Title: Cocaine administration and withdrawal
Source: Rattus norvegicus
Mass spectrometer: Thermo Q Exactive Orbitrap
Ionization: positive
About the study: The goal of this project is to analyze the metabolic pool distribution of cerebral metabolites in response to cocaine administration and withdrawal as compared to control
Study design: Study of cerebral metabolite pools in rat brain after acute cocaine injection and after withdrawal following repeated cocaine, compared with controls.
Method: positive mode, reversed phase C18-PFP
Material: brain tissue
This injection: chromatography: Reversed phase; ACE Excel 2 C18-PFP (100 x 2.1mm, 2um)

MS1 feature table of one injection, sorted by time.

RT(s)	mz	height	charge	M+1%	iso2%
174	456.8	4.1e4	-	-	-
174	462.1	4.0e4	-	-	-
174	606.3	3.8e4	-	-	-
174	595.7	3.6e4	-	-	-
174	281.4	3.6e4	-	-	-
174	728.8	3.3e4	-	-	-
174	473.8	3.3e4	-	-	-
174	727.4	2.9e4	-	-	-
174	636.3	2.8e4	-	-	-
174	907.3	2.6e4	-	-	-
174	570.6	8.8e4	-	-	-
174	401.8	8.6e4	-	-	-
174	500.5	8.3e4	1	34	-
174	474.2	8.0e4	-	-	-
174	595.0	7.5e4	-	-	-
174	546.7	7.3e4	-	-	-
174	651.3	4.0e4	-	-	-
174	720.7	2.8e4	-	-	-
174	602.1	1.3e5	1	25	-
174	628.0	9.9e4	1	27	26
174	624.2	7.4e4	1	31	-
174	760.4	5.3e4	1	63	-
174	999.5	4.9e4	-	-	-
174	792.7	4.0e4	-	-	-
174	635.9	3.8e4	-	-	-
174	327.2	3.7e4	1	34	-
174	516.3	3.3e4	-	-	-
174	575.7	3.1e4	-	-	-
174	765.3	2.9e4	-	-	-
174	278.3	2.6e4	-	-	-
175	667.8	9.7e4	-	-	-
175	669.8	6.8e4	1	53	-
175	568.9	4.3e4	-	-	-
175	822.7	4.1e4	1	39	-
175	468.5	3.9e4	-	-	-
175	684.4	3.7e4	-	-	-
175	983.6	3.4e4	-	-	-
175	534.5	3.3e4	-	-	-
175	418.3	3.2e4	-	-	-
175	662.2	2.8e4	-	-	-
175	681.5	2.8e4	-	-	-
175	852.3	2.8e4	-	-	-
175	95.8	7.8e4	-	-	-
175	643.1	5.1e4	-	-	-
175	777.9	4.8e4	-	-	-
175	645.4	3.9e4	-	-	-
175	535.1	3.2e4	-	-	-
175	980.4	3.2e4	-	-	-
175	682.6	3.0e4	-	-	-
175	833.9	3.0e4	-	-	-
175	575.0	2.7e4	-	-	-
176	624.5	9.4e4	1	25	-
176	617.0	5.5e4	1	48	-
176	724.4	4.1e4	-	-	-
176	529.1	3.3e4	-	-	-
176	557.9	3.2e4	-	-	-
176	632.1	3.2e4	-	-	-
176	494.0	2.8e4	-	-	-
176	788.5	2.7e4	-	-	-
176	566.8	7.6e4	-	-	-
176	373.2	5.6e4	-	-	-
176	636.7	5.0e4	-	-	-
176	546.2	4.4e4	-	-	-
176	574.3	2.9e4	-	-	-
176	688.1	2.7e4	-	-	-
176	818.9	1.2e5	-	-	-
176	755.8	7.0e4	-	-	-
176	748.6	4.8e4	-	-	-
176	768.6	4.6e4	-	-	-
176	940.5	4.1e4	-	-	-
176	471.3	3.1e4	-	-	-
176	978.4	3.1e4	-	-	-
176	523.9	2.9e4	-	-	-
176	986.0	2.6e4	-	-	-
177	855.3	8.8e4	-	-	-
177	300.3	7.2e4	-	-	-
177	387.8	4.5e4	-	-	-
177	301.3	4.0e4	-	-	-
177	845.1	3.9e4	-	-	-
177	865.8	3.9e4	-	-	-
177	783.7	3.7e4	-	-	-
177	862.8	3.7e4	-	-	-
177	761.7	3.6e4	-	-	-
177	845.7	3.2e4	-	-	-
177	711.5	2.9e4	-	-	-
177	773.5	2.7e4	-	-	-
177	453.7	2.6e4	-	-	-
177	856.0	1.0e5	-	-	-
177	513.8	9.7e4	1	35	-
177	749.9	4.9e4	-	-	-
177	442.9	4.3e4	-	-	-
177	756.3	4.2e4	1	47	-
177	614.9	4.2e4	-	-	-
177	944.8	3.2e4	1	33	-
177	865.2	2.7e4	-	-	-
177	275.2	2.6e4	-	-	-
177	989.1	2.6e4	-	-	-
178	727.3	7.1e4	-	-	-
178	348.3	3.4e4	-	-	-
178	266.1	3.3e4	-	-	-
178	950.0	2.7e4	-	-	-
178	585.4	6.4e4	-	-	-
178	784.2	5.5e4	1	57	-
178	415.2	5.1e4	-	-	-
178	307.3	5.1e4	-	-	-
178	696.0	4.2e4	-	-	-
178	212.9	4.1e4	-	-	-
178	779.1	3.6e4	-	-	-
178	811.8	3.5e4	1	76	-
178	437.3	3.4e4	-	-	-
178	910.2	3.3e4	-	-	-
178	564.0	3.3e4	1	53	-
179	746.1	7.5e4	-	-	-
179	142.2	7.2e4	-	-	-
179	612.5	5.3e4	-	-	-
179	688.8	5.0e4	-	-	-
179	588.3	4.8e4	-	-	-
179	233.2	4.8e4	-	-	-
179	639.4	4.8e4	-	-	-
179	695.6	4.6e4	1	57	-
179	520.1	4.1e4	-	-	-
179	602.3	3.4e4	-	-	-
179	250.1	3.4e4	-	-	-
179	545.1	3.3e4	-	-	-
179	543.1	3.3e4	-	-	-
179	601.2	3.2e4	-	-	-
179	446.2	3.1e4	-	-	-
179	519.6	5.5e4	-	-	-
179	614.0	5.1e4	-	-	-
179	659.3	4.9e4	-	-	-
179	615.4	4.2e4	1	48	-
179	806.3	4.2e4	-	-	-
179	210.0	4.2e4	-	-	-
179	587.7	3.0e4	-	-	-
179	657.1	2.9e4	-	-	-
179	603.4	2.9e4	-	-	-
179	597.1	2.8e4	-	-	-
179	687.6	2.8e4	-	-	-
179	896.8	2.7e4	-	-	-
179	884.5	2.6e4	-	-	-
179	851.1	8.5e4	-	-	-
179	610.2	6.2e4	-	-	-
179	660.4	5.3e4	-	-	-
179	341.4	5.1e4	-	-	-
179	816.3	4.4e4	-	-	-
179	613.3	4.4e4	-	-	-
179	819.3	4.3e4	-	-	-
179	813.9	3.9e4	-	-	-
179	917.9	3.4e4	-	-	-
179	830.3	3.4e4	-	-	-
179	651.9	3.3e4	-	-	-
179	734.7	3.3e4	-	-	-
179	608.1	3.1e4	-	-	-
179	645.3	2.9e4	-	-	-
179	823.3	2.9e4	-	-	-
179	491.1	2.7e4	-	-	-
180	729.6	6.7e4	-	-	-
180	663.4	5.5e4	1	59	-
180	640.4	4.5e4	-	-	-
180	605.2	4.4e4	1	40	-
180	538.5	4.0e4	-	-	-
180	839.1	3.7e4	-	-	-
180	643.2	2.8e4	-	-	-
180	253.3	2.8e4	-	-	-
180	666.7	1.3e5	-	-	-
180	510.9	6.9e4	1	28	-
180	850.6	6.7e4	-	-	-
180	632.7	5.8e4	-	-	-
180	729.3	5.8e4	-	-	-
180	843.2	3.6e4	1	49	-
180	810.1	3.6e4	-	-	-
180	644.6	2.6e4	-	-	-
180	254.0	1.0e5	-	-	-
180	808.6	4.7e4	-	-	-
180	262.1	4.0e4	-	-	-
180	486.4	3.9e4	-	-	-
180	255.1	3.8e4	-	-	-
180	611.1	3.2e4	-	-	-
180	887.0	2.8e4	-	-	-
180	722.5	2.7e4	-	-	-
181	352.3	8.6e4	1	38	-
181	682.6	6.5e4	-	-	-
181	243.2	5.8e4	-	-	-
181	708.7	5.5e4	-	-	-
181	911.6	4.9e4	-	-	-
181	598.1	4.0e4	-	-	-
181	633.7	4.0e4	-	-	-
181	531.8	3.6e4	-	-	-
181	909.8	3.4e4	-	-	-
181	260.0	3.0e4	-	-	-
181	881.8	3.0e4	-	-	-
181	725.4	3.0e4	-	-	-
181	619.4	2.9e4	-	-	-
181	614.8	2.6e4	-	-	-
181	795.0	8.9e4	-	-	-
181	799.5	5.6e4	-	-	-
182	477.2	1.2e5	-	-	-
182	162.0	6.3e4	-	-	-
182	387.3	2.7e4	-	-	-
182	841.3	2.7e4	-	-	-
182	611.6	2.7e4	-	-	-
182	559.7	8.9e4	-	-	-
182	279.2	7.6e4	-	-	-
182	801.2	4.0e4	1	68	-
182	793.0	3.9e4	-	-	-
182	654.5	3.5e4	-	-	-
182	648.3	3.3e4	-	-	-
182	673.0	3.1e4	-	-	-
182	703.0	2.8e4	-	-	-
182	535.1	2.8e4	-	-	-
182	630.9	2.7e4	-	-	-
182	673.9	2.6e4	-	-	-
183	684.5	1.0e5	1	63	22
183	618.1	7.9e4	-	-	-
183	685.1	6.9e4	-	-	-
183	328.0	5.3e4	-	-	-
183	280.2	4.9e4	-	-	-
183	609.3	4.5e4	-	-	-
183	660.9	3.9e4	-	-	-
183	229.2	3.5e4	-	-	-
183	662.4	3.5e4	-	-	-
183	329.3	3.3e4	-	-	-
183	636.4	3.0e4	-	-	-
183	462.2	2.9e4	-	-	-
183	211.2	8.6e4	-	-	-
183	216.2	8.3e4	-	-	-
183	346.1	7.0e4	-	-	-
183	347.2	5.1e4	-	-	-
183	607.2	4.8e4	-	-	-
183	273.2	4.5e4	-	-	-
183	743.7	3.8e4	-	-	-
183	661.3	3.7e4	-	-	-
183	303.3	3.1e4	-	-	-
183	606.5	2.9e4	-	-	-
183	885.0	2.7e4	1	86	-
183	359.3	4.0e4	-	-	-
183	274.2	3.9e4	-	-	-
183	380.1	3.9e4	-	-	-
183	225.2	3.5e4	-	-	-
183	337.3	2.9e4	-	-	-
183	628.8	2.8e4	-	-	-
184	713.4	6.5e4	-	-	-
184	358.2	4.7e4	-	-	-
184	639.9	3.7e4	-	-	-
184	744.2	3.6e4	-	-	-
184	754.2	3.1e4	-	-	-
184	558.0	3.1e4	-	-	-
184	814.5	3.0e4	-	-	-
184	144.3	2.8e4	-	-	-
184	767.5	8.3e4	-	-	-
184	714.6	4.9e4	1	38	-
184	731.9	3.5e4	-	-	-
184	719.8	3.4e4	-	-	-
185	786.8	4.6e4	-	-	-
185	784.3	4.6e4	-	-	-
185	550.3	3.7e4	1	39	-
185	718.9	3.6e4	-	-	-
185	772.6	2.6e4	1	79	-
185	728.2	2.6e4	-	-	-
185	278.2	3.5e4	-	-	-
185	845.7	3.5e4	-	-	-
185	649.2	2.8e4	-	-	-
186	591.6	8.4e4	-	-	-
186	578.5	7.8e4	1	48	-
186	770.2	6.1e4	-	-	-
186	776.1	4.1e4	-	-	-
186	774.8	4.0e4	-	-	-
186	676.6	3.2e4	-	-	-
186	332.3	3.1e4	-	-	-
186	459.4	3.1e4	-	-	-
186	735.9	3.0e4	-	-	-
186	541.6	2.8e4	-	-	-
186	195.1	6.6e4	-	-	-
186	578.8	9.7e4	-	-	-
186	788.3	6.8e4	1	44	-
186	348.3	5.8e4	-	-	-
186	931.4	5.5e4	1	29	-
186	307.3	3.9e4	-	-	-
186	411.6	3.5e4	-	-	-
186	761.9	3.3e4	-	-	-
186	734.8	3.0e4	-	-	-
186	781.4	3.0e4	1	77	-
186	821.0	2.9e4	-	-	-
186	176.1	2.7e4	-	-	-
186	272.2	2.6e4	-	-	-
187	620.6	3.0e4	-	-	-
187	780.4	2.9e4	-	-	-
187	933.4	2.8e4	-	-	-
187	352.2	2.6e4	-	-	-
187	650.8	8.1e4	-	-	-
187	275.2	7.3e4	-	-	-
187	775.3	6.9e4	-	-	-
187	860.8	3.8e4	1	58	-
187	874.5	3.3e4	-	-	-
187	838.3	3.3e4	-	-	-
187	261.1	2.7e4	-	-	-
187	588.8	2.6e4	-	-	-
188	872.6	3.5e4	1	82	-
188	651.3	3.5e4	-	-	-
188	683.3	2.9e4	-	-	-
188	173.0	5.4e4	-	-	-
188	375.5	4.9e4	-	-	-
188	283.2	4.1e4	-	-	-
188	761.7	3.3e4	-	-	-
188	867.6	3.2e4	-	-	-
188	519.4	3.1e4	-	-	-
188	723.2	2.6e4	-	-	-
189	378.1	7.5e4	1	38	-
189	533.0	6.9e4	-	-	-
189	156.1	5.8e4	-	-	-
189	297.2	3.5e4	-	-	-
189	482.9	2.9e4	-	-	-
189	157.2	2.7e4	-	-	-
189	463.0	2.7e4	-	-	-
189	560.4	2.6e4	-	-	-
189	138.2	8.8e4	-	-	-
189	455.0	8.5e4	1	25	-
189	171.1	7.1e4	-	-	-
189	348.1	6.4e4	-	-	-
189	659.5	4.2e4	-	-	-
189	637.1	4.2e4	-	-	-
189	851.3	3.8e4	-	-	-
189	405.0	3.4e4	-	-	-
189	298.1	3.3e4	-	-	-
189	862.2	3.0e4	-	-	-
189	861.3	2.7e4	-	-	-
189	404.1	2.7e4	-	-	-
190	636.4	5.5e4	-	-	-
190	567.6	5.0e4	-	-	-
190	209.1	3.6e4	-	-	-
190	448.9	3.2e4	-	-	-
190	346.2	3.1e4	-	-	-
190	564.0	3.0e4	-	-	-
190	850.9	2.9e4	-	-	-
190	680.3	2.9e4	-	-	-
190	881.7	5.8e4	-	-	-
190	226.2	5.5e4	-	-	-
190	172.2	4.4e4	-	-	-
190	849.9	3.1e4	-	-	-
190	969.7	2.9e4	-	-	-
190	506.2	2.8e4	-	-	-
190	568.9	8.4e4	1	35	-
190	564.8	5.1e4	-	-	-
190	104.2	4.2e4	-	-	-
190	606.2	3.7e4	-	-	-
190	695.7	3.4e4	-	-	-
190	852.5	3.3e4	-	-	-
190	304.2	2.9e4	-	-	-
190	758.0	2.8e4	-	-	-
191	564.3	6.1e4	-	-	-
191	941.2	2.6e4	-	-	-
191	228.1	3.5e4	-	-	-
191	847.7	3.0e4	1	70	-
191	277.1	2.8e4	-	-	-
191	670.5	2.6e4	-	-	-
192	736.4	1.1e5	-	-	-
192	737.1	8.6e4	1	16	29
192	695.0	7.8e4	-	-	-
192	249.2	7.8e4	-	-	-
192	594.4	3.4e4	-	-	-
192	981.6	6.8e4	1	83	21
192	769.4	6.3e4	-	-	-
192	95.7	8.2e4	-	-	-
192	740.5	3.4e4	-	-	-
192	737.9	2.6e4	-	-	-
193	90.2	1.3e5	-	-	-
193	319.3	1.0e5	-	-	-
193	263.3	8.2e4	-	-	-
193	359.3	3.7e4	-	-	-
193	665.3	3.5e4	-	-	-
193	881.0	5.0e4	-	-	-
193	722.5	3.2e4	-	-	-
193	721.5	3.0e4	-	-	-
193	815.5	2.7e4	1	81	-
193	776.0	2.6e4	-	-	-
194	588.7	7.6e4	-	-	-
194	232.1	5.2e4	-	-	-
194	361.2	4.3e4	-	-	-
194	882.3	4.1e4	-	-	-
194	697.6	4.0e4	1	32	-
194	704.8	2.9e4	1	68	-
194	642.3	2.8e4	-	-	-
194	880.1	2.8e4	-	-	-
194	647.7	1.1e5	-	-	-
194	862.9	7.7e4	-	-	-
194	583.3	7.4e4	-	-	-
194	771.0	4.3e4	-	-	-
194	306.1	4.2e4	-	-	-
194	362.2	3.6e4	-	-	-
194	207.0	3.1e4	-	-	-
194	370.4	2.9e4	-	-	-
195	863.2	1.1e5	1	64	21
195	770.4	4.2e4	-	-	-
195	621.4	4.1e4	1	55	-
195	648.4	3.8e4	1	51	-
195	698.5	3.0e4	-	-	-
195	762.9	3.0e4	-	-	-
195	861.4	2.9e4	-	-	-
195	926.0	2.7e4	-	-	-
195	626.0	4.7e4	-	-	-
